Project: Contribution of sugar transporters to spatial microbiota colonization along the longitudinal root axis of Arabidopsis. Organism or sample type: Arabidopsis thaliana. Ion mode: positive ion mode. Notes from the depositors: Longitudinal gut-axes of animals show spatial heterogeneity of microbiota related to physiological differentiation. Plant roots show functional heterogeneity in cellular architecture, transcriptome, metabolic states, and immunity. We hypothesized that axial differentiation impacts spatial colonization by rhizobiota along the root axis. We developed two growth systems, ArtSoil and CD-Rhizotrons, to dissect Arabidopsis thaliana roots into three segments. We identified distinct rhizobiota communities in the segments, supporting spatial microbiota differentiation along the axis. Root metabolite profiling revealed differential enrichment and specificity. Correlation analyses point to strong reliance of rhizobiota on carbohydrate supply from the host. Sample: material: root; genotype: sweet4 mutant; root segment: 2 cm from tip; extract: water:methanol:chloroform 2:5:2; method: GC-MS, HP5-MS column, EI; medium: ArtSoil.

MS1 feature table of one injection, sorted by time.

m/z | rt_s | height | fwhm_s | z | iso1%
332.1 | 885 | 1.7e4 | 2 | - | -
83.0 | 885 | 1.7e4 | 2 | - | -
464.2 | 885 | 1.6e4 | 2 | 1 | 45
116.1 | 885 | 1.6e4 | 2 | - | -
202.1 | 885 | 1.6e4 | 2 | - | -
279.1 | 885 | 1.6e4 | 2 | 1 | 26
128.1 | 885 | 1.6e4 | 2 | - | -
247.1 | 885 | 1.6e4 | 2 | - | -
344.1 | 885 | 1.5e4 | 2 | - | -
302.1 | 885 | 1.4e4 | 2 | - | -
333.1 | 885 | 1.4e4 | 2 | - | -
270.1 | 885 | 1.3e4 | 2 | - | -
132.0 | 885 | 1.3e4 | 2 | - | -
331.1 | 885 | 1.2e4 | 2 | - | -
358.2 | 885 | 1.1e4 | 2 | - | -
242.1 | 885 | 1.1e4 | 2 | - | -
345.2 | 885 | 1.0e4 | 2 | - | -
260.1 | 885 | 9.8e3 | 2 | - | -
169.0 | 885 | 9.8e3 | 2 | - | -
188.1 | 885 | 9.3e3 | 3 | - | -
113.0 | 885 | 9.1e3 | 2 | - | -
259.1 | 885 | 7.9e3 | 2 | - | -
240.1 | 885 | 7.9e3 | 2 | - | -
330.1 | 885 | 7.8e3 | 2 | - | -
99.0 | 885 | 7.8e3 | 2 | - | -
187.1 | 885 | 7.8e3 | 2 | - | -
448.2 | 885 | 7.8e3 | 2 | 1 | 45
214.1 | 885 | 7.7e3 | 2 | - | -
336.1 | 885 | 7.6e3 | 2 | 1 | 29
261.1 | 885 | 7.0e3 | 2 | - | -
334.1 | 885 | 7.0e3 | 2 | - | -
170.0 | 885 | 6.8e3 | 2 | - | -
155.0 | 885 | 6.6e3 | 2 | - | -
141.0 | 885 | 6.5e3 | 2 | - | -
389.2 | 885 | 6.5e3 | 2 | - | -
290.1 | 885 | 6.5e3 | 2 | - | -
422.2 | 885 | 6.4e3 | 2 | 1 | 40
359.1 | 885 | 6.0e3 | 2 | - | -
168.0 | 885 | 5.7e3 | 2 | - | -
554.3 | 885 | 5.6e3 | 2 | 1 | 52
257.1 | 885 | 5.4e3 | 2 | - | -
432.2 | 885 | 5.3e3 | 2 | - | -
342.1 | 885 | 5.1e3 | 2 | - | -
346.2 | 885 | 5.0e3 | 2 | - | -
152.0 | 885 | 4.9e3 | 2 | - | -
271.1 | 885 | 4.6e3 | 2 | - | -
97.0 | 885 | 4.4e3 | 2 | - | -
360.1 | 885 | 4.0e3 | 2 | 1 | 31
393.2 | 885 | 3.9e3 | 2 | - | -
350.2 | 885 | 3.9e3 | 2 | - | -
328.1 | 885 | 3.7e3 | 2 | - | -
254.1 | 885 | 3.7e3 | 2 | - | -
112.0 | 885 | 3.4e3 | 2 | - | -
434.2 | 885 | 3.4e3 | 2 | - | -
480.3 | 885 | 3.4e3 | 2 | - | -
140.0 | 885 | 3.2e3 | 2 | - | -
98.0 | 885 | 3.1e3 | 2 | - | -
184.0 | 885 | 2.6e3 | 3 | - | -
450.2 | 885 | 2.5e3 | 2 | 1 | 33
68.0 | 885 | 2.5e3 | 3 | - | -
435.2 | 885 | 2.4e3 | 2 | 1 | 45
237.1 | 885 | 2.4e3 | 2 | - | -
363.2 | 885 | 2.3e3 | 2 | - | -
81.0 | 885 | 2.2e3 | 3 | - | -
348.1 | 885 | 2.1e3 | 2 | - | -
405.1 | 885 | 2.1e3 | 2 | - | -
409.1 | 885 | 2.0e3 | 2 | - | -
181.0 | 885 | 2.0e3 | 2 | - | -
407.1 | 885 | 1.8e3 | 2 | - | -
153.0 | 885 | 1.8e3 | 2 | - | -
256.1 | 885 | 1.4e4 | 2 | - | -
304.1 | 885 | 8.9e3 | 2 | - | -
88.0 | 885 | 6.9e3 | 2 | - | -
317.1 | 885 | 6.5e3 | 2 | - | -
420.2 | 885 | 3.4e3 | 2 | - | -
381.2 | 885 | 2.7e3 | 2 | - | -
347.1 | 885 | 2.6e3 | 2 | - | -
315.1 | 885 | 2.6e3 | 2 | - | -
255.1 | 885 | 2.1e3 | 2 | - | -
408.1 | 885 | 1.9e3 | 2 | - | -
481.2 | 885 | 1.8e3 | 2 | - | -
313.2 | 888 | 2.0e3 | 2 | - | -
317.2 | 888 | 7.2e3 | 2 | 1 | 32
156.0 | 888 | 6.3e3 | 2 | - | -
174.1 | 888 | 1.2e4 | 2 | - | -
140.0 | 888 | 2.2e3 | 2 | - | -
330.1 | 888 | 2.0e3 | 2 | - | -
188.1 | 889 | 1.5e4 | 2 | - | -
403.2 | 889 | 4.4e3 | 2 | - | -
273.1 | 889 | 2.6e3 | 2 | - | -
357.1 | 889 | 1.8e3 | 2 | - | -
518.3 | 889 | 1.1e4 | 2 | 1 | 47
428.2 | 889 | 7.4e3 | 2 | 1 | 40
404.1 | 889 | 2.0e3 | 2 | - | -
154.1 | 889 | 1.3e4 | 2 | - | -
254.1 | 889 | 5.0e3 | 2 | - | -
155.1 | 889 | 4.1e3 | 2 | - | -
303.1 | 889 | 4.1e3 | 2 | - | -
316.0 | 892 | 2.1e3 | 2 | - | -
389.1 | 892 | 2.1e3 | 2 | - | -
299.2 | 893 | 5.5e3 | 2 | - | -
210.1 | 894 | 3.8e3 | 2 | - | -
83.0 | 894 | 4.5e3 | 2 | - | -
228.1 | 894 | 2.3e3 | 3 | - | -
96.0 | 894 | 2.2e3 | 3 | - | -
230.1 | 894 | 1.5e4 | 2 | - | -
130.1 | 894 | 1.3e4 | 2 | - | -
100.0 | 894 | 1.2e4 | 2 | - | -
231.1 | 894 | 1.1e4 | 2 | - | -
101.0 | 894 | 8.4e3 | 2 | - | -
234.1 | 894 | 8.0e3 | 2 | - | -
268.1 | 894 | 7.8e3 | 2 | - | -
186.1 | 894 | 6.8e3 | 2 | - | -
243.1 | 894 | 5.9e3 | 2 | - | -
175.1 | 894 | 5.8e3 | 2 | - | -
102.0 | 894 | 5.6e3 | 2 | - | -
173.0 | 894 | 5.5e3 | 2 | - | -
172.0 | 894 | 5.4e3 | 2 | - | -
245.1 | 894 | 5.1e3 | 2 | - | -
273.1 | 894 | 4.7e3 | 2 | - | -
247.1 | 894 | 4.3e3 | 2 | - | -
216.1 | 894 | 4.3e3 | 2 | - | -
332.1 | 894 | 3.7e3 | 2 | - | -
145.0 | 894 | 3.6e3 | 3 | - | -
215.1 | 894 | 3.5e3 | 2 | - | -
347.1 | 894 | 3.2e3 | 2 | - | -
142.0 | 894 | 2.9e3 | 3 | - | -
97.0 | 894 | 2.9e3 | 3 | - | -
344.1 | 894 | 2.9e3 | 2 | - | -
114.0 | 894 | 2.8e3 | 2 | - | -
178.0 | 894 | 2.7e3 | 1 | - | -
270.1 | 894 | 2.7e3 | 2 | - | -
187.0 | 894 | 2.7e3 | 2 | - | -
304.1 | 894 | 2.7e3 | 2 | - | -
174.0 | 894 | 2.6e3 | 2 | - | -
87.0 | 894 | 2.3e3 | 3 | - | -
265.0 | 894 | 2.1e3 | 2 | 1 | 30
324.1 | 894 | 1.9e3 | 2 | - | -
131.0 | 895 | 1.8e4 | 3 | - | -
305.1 | 895 | 1.7e4 | 2 | - | -
201.1 | 895 | 1.4e4 | 2 | - | -
235.1 | 895 | 1.4e4 | 2 | 1 | 24
190.1 | 895 | 1.1e4 | 2 | - | -
163.0 | 895 | 1.0e4 | 2 | 1 | 17
221.1 | 895 | 9.6e3 | 2 | 1 | 24
177.1 | 895 | 8.7e3 | 2 | - | -
214.1 | 895 | 8.3e3 | 2 | - | -
143.0 | 895 | 8.3e3 | 2 | - | -
306.1 | 895 | 6.8e3 | 2 | - | -
278.1 | 895 | 6.7e3 | 2 | - | -
274.1 | 895 | 6.6e3 | 2 | - | -
203.1 | 895 | 6.5e3 | 2 | - | -
376.2 | 895 | 6.4e3 | 2 | 1 | 37
337.1 | 895 | 5.6e3 | 2 | 1 | 35
300.1 | 895 | 5.3e3 | 2 | 1 | 31
246.1 | 895 | 5.2e3 | 2 | - | -
244.1 | 895 | 5.2e3 | 2 | - | -
169.0 | 895 | 4.6e3 | 2 | - | -
232.1 | 895 | 4.6e3 | 2 | - | -
116.0 | 895 | 4.5e3 | 3 | - | -
279.1 | 895 | 4.3e3 | 2 | - | -
242.1 | 895 | 4.2e3 | 2 | - | -
262.1 | 895 | 3.6e3 | 2 | - | -
365.2 | 895 | 3.6e3 | 2 | 1 | 36
269.1 | 895 | 3.6e3 | 2 | - | -
275.1 | 895 | 3.3e3 | 2 | - | -
302.1 | 895 | 3.3e3 | 2 | - | -
259.1 | 895 | 3.2e3 | 2 | - | -
128.0 | 895 | 2.9e3 | 3 | - | -
106.0 | 895 | 2.2e3 | 3 | - | -
364.1 | 895 | 2.1e3 | 2 | - | -
200.0 | 895 | 2.0e3 | 2 | - | -
151.0 | 895 | 2.0e3 | 3 | - | -
480.2 | 895 | 1.9e3 | 2 | 1 | 40
144.0 | 895 | 1.8e3 | 2 | - | -
209.0 | 895 | 1.8e3 | 2 | - | -
358.1 | 895 | 1.8e3 | 2 | - | -
260.0 | 895 | 1.8e3 | 2 | - | -
188.1 | 895 | 4.2e3 | 2 | - | -
342.1 | 895 | 2.6e3 | 2 | - | -
113.0 | 895 | 2.5e3 | 2 | - | -
374.1 | 895 | 2.3e3 | 2 | - | -
343.0 | 895 | 1.8e3 | 2 | - | -
202.1 | 896 | 7.4e3 | 3 | - | -
328.1 | 896 | 4.1e3 | 2 | 1 | 30
179.0 | 897 | 1.8e3 | 2 | - | -
280.1 | 897 | 2.8e3 | 2 | - | -
333.1 | 897 | 2.8e3 | 2 | - | -
245.1 | 898 | 3.2e3 | 2 | - | -
299.2 | 898 | 2.1e3 | 2 | - | -
244.1 | 901 | 6.1e3 | 2 | - | -
230.0 | 901 | 2.4e3 | 2 | - | -
117.0 | 901 | 1.1e4 | 2 | 1 | 13
190.0 | 901 | 2.3e3 | 2 | - | -
259.0 | 901 | 1.8e3 | 2 | - | -
103.0 | 901 | 1.8e4 | 2 | 1 | 13
189.0 | 901 | 8.5e3 | 2 | - | -
129.0 | 901 | 7.9e3 | 2 | - | -
191.0 | 901 | 7.6e3 | 2 | - | -
229.1 | 901 | 6.4e3 | 2 | - | -
